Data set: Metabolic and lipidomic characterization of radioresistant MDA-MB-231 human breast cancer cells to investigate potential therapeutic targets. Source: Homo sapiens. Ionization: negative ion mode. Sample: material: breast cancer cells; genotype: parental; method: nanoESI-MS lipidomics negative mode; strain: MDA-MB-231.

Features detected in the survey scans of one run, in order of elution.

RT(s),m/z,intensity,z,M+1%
19,576.1,3.3e3,-,-
19,808.3,3.2e3,-,-
19,510.1,3.0e3,-,-
19,1040.8,3.0e3,-,-
19,540.2,2.9e3,-,-
19,550.4,2.7e3,-,-
19,861.8,2.1e3,-,-
19,819.7,2.0e3,-,-
19,591.7,1.9e3,-,-
19,833.5,2.8e3,-,-
19,597.3,2.7e3,-,-
19,1068.9,2.3e3,-,-
19,633.0,2.2e3,-,-
19,761.9,2.2e3,-,-
19,617.2,2.2e3,-,-
19,832.3,2.0e3,-,-
19,623.3,1.9e3,-,-
19,561.9,5.0e3,-,-
19,759.5,3.1e3,-,-
19,759.2,3.0e3,-,-
19,596.9,2.5e3,-,-
19,616.9,2.5e3,-,-
19,832.5,1.9e3,-,-
19,807.6,4.3e3,1,71
19,886.6,4.3e3,-,-
19,818.5,3.5e3,-,-
19,606.3,2.6e3,-,-
19,588.0,4.1e3,-,-
19,588.3,3.5e3,-,-
19,749.5,2.4e3,-,-
19,626.2,2.3e3,-,-
19,862.6,2.2e3,-,-
19,804.6,1.9e3,-,-
19,553.2,1.9e3,-,-
19,617.1,2.7e3,-,-
19,832.3,2.3e3,-,-
19,512.1,2.2e3,-,-
19,630.2,2.1e3,-,-
19,642.3,1.9e3,-,-
19,1067.0,1.8e3,1,92
19,790.2,2.5e3,-,-
19,666.2,2.4e3,-,-
19,577.4,2.4e3,-,-
19,774.7,2.2e3,-,-
19,1062.6,1.9e3,-,-
20,861.7,3.1e3,-,-
20,750.5,2.4e3,-,-
20,568.4,4.4e3,-,-
20,582.6,4.3e3,-,-
20,785.4,4.0e3,-,-
20,613.1,3.5e3,-,-
20,862.2,2.3e3,-,-
20,507.1,2.2e3,-,-
20,719.6,2.2e3,-,-
20,596.3,4.9e3,-,-
20,844.5,2.1e3,-,-
20,509.0,4.7e3,-,-
20,722.5,2.2e3,-,-
20,807.0,2.0e3,-,-
20,638.1,1.9e3,-,-
20,484.3,1.8e3,-,-
20,611.0,5.1e3,-,-
20,864.7,2.8e3,-,-
20,598.2,2.8e3,-,-
20,549.2,2.4e3,-,-
20,484.2,1.9e3,-,-
20,641.1,1.9e3,-,-
20,590.8,2.3e3,-,-
20,551.9,2.2e3,-,-
20,816.6,2.0e3,-,-
20,511.1,4.6e3,-,-
20,835.5,4.1e3,-,-
20,790.4,3.7e3,-,-
20,552.2,3.1e3,-,-
20,577.6,2.7e3,-,-
20,861.5,2.4e3,-,-
21,864.6,2.2e3,-,-
21,785.1,3.6e3,-,-
21,883.6,2.5e3,-,-
21,576.3,2.2e3,-,-
21,719.6,2.1e3,-,-
21,766.6,1.9e3,-,-
21,583.2,4.6e3,-,-
21,819.5,2.5e3,-,-
21,634.2,2.2e3,-,-
21,634.6,2.1e3,1,63
21,1068.1,2.0e3,1,74
21,760.9,4.3e3,-,-
21,559.6,3.4e3,-,-
21,613.7,2.4e3,-,-
21,591.7,2.4e3,-,-
21,624.1,2.1e3,-,-
21,775.6,1.9e3,-,-
21,582.5,4.8e3,-,-
21,596.3,4.6e3,-,-
21,785.2,4.4e3,-,-
21,575.9,2.9e3,-,-
21,580.5,2.7e3,-,-
21,557.5,2.6e3,-,-
21,581.0,2.3e3,-,-
21,509.8,2.3e3,-,-
21,508.5,2.2e3,-,-
21,511.2,4.2e3,-,-
21,557.0,4.2e3,-,-
21,818.4,3.3e3,-,-
21,861.6,2.6e3,-,-
21,718.5,2.6e3,-,-
21,837.5,2.3e3,-,-
21,784.5,2.4e3,-,-
21,1042.6,1.9e3,-,-
21,578.1,4.6e3,-,-
21,886.7,3.9e3,-,-
21,617.1,3.3e3,-,-
21,888.6,2.9e3,-,-
21,549.7,2.6e3,-,-
21,630.8,2.4e3,-,-
21,722.7,2.1e3,-,-
22,835.6,4.3e3,1,81
22,748.7,3.2e3,-,-
22,615.3,2.6e3,-,-
22,1014.5,2.0e3,-,-
22,831.3,2.0e3,-,-
22,553.1,1.9e3,-,-
22,789.8,3.0e3,-,-
22,567.8,2.9e3,-,-
22,596.8,2.4e3,-,-
22,1067.4,2.0e3,-,-
22,523.2,1.9e3,-,-
22,1012.4,1.8e3,-,-
22,632.8,2.3e3,-,-
22,551.8,2.1e3,-,-
22,873.7,2.0e3,1,60
22,792.5,2.0e3,-,-
22,764.5,1.9e3,-,-
22,580.2,3.5e3,-,-
22,632.7,3.1e3,-,-
22,597.4,2.5e3,-,-
22,805.5,2.5e3,-,-
22,614.3,2.5e3,-,-
22,776.5,2.2e3,-,-
22,631.7,2.2e3,-,-
22,599.3,2.2e3,-,-
22,722.6,1.9e3,-,-
22,533.2,2.4e3,-,-
22,1041.5,1.9e3,1,86
22,612.2,3.7e3,-,-
22,819.4,2.6e3,-,-
22,883.6,2.5e3,-,-
22,809.8,2.4e3,-,-
22,1066.4,2.2e3,-,-
22,804.4,2.0e3,-,-
22,760.7,5.0e3,-,-
22,748.6,3.5e3,-,-
22,594.8,3.5e3,-,-
22,556.6,2.9e3,-,-
22,783.9,2.8e3,-,-
22,719.6,2.1e3,-,-
22,1065.4,2.0e3,-,-
23,511.5,3.1e3,-,-
23,633.1,2.9e3,1,54
23,567.2,4.2e3,-,-
23,556.8,3.4e3,-,-
23,606.3,3.0e3,-,-
23,512.1,2.1e3,-,-
23,599.0,1.9e3,-,-
23,615.9,4.1e3,-,-
23,552.2,3.2e3,-,-
23,632.1,2.5e3,-,-
23,640.0,2.1e3,-,-
23,911.6,1.9e3,-,-
23,595.8,3.3e3,-,-
23,836.5,3.0e3,-,-
23,816.5,2.0e3,-,-
23,812.4,1.9e3,-,-
23,1063.4,1.8e3,1,78
23,579.1,2.6e3,-,-
23,577.1,2.3e3,-,-
23,539.3,4.6e3,-,-
23,746.6,2.3e3,-,-
23,601.0,2.0e3,-,-
23,758.2,3.3e3,-,-
23,588.7,3.0e3,-,-
23,551.0,2.6e3,-,-
23,777.5,2.0e3,-,-
24,582.3,4.1e3,-,-
24,510.3,2.5e3,-,-
24,549.9,2.7e3,-,-
24,511.1,4.8e3,-,-
24,748.5,4.6e3,-,-
24,569.1,2.6e3,-,-
24,831.4,2.2e3,-,-
24,773.6,2.0e3,-,-
24,1037.0,1.9e3,-,-
24,616.2,4.2e3,-,-
24,606.8,3.7e3,-,-
24,607.6,2.9e3,-,-
24,1064.6,2.4e3,-,-
24,883.6,2.3e3,-,-
24,889.6,2.2e3,-,-
24,863.7,5.0e3,-,-
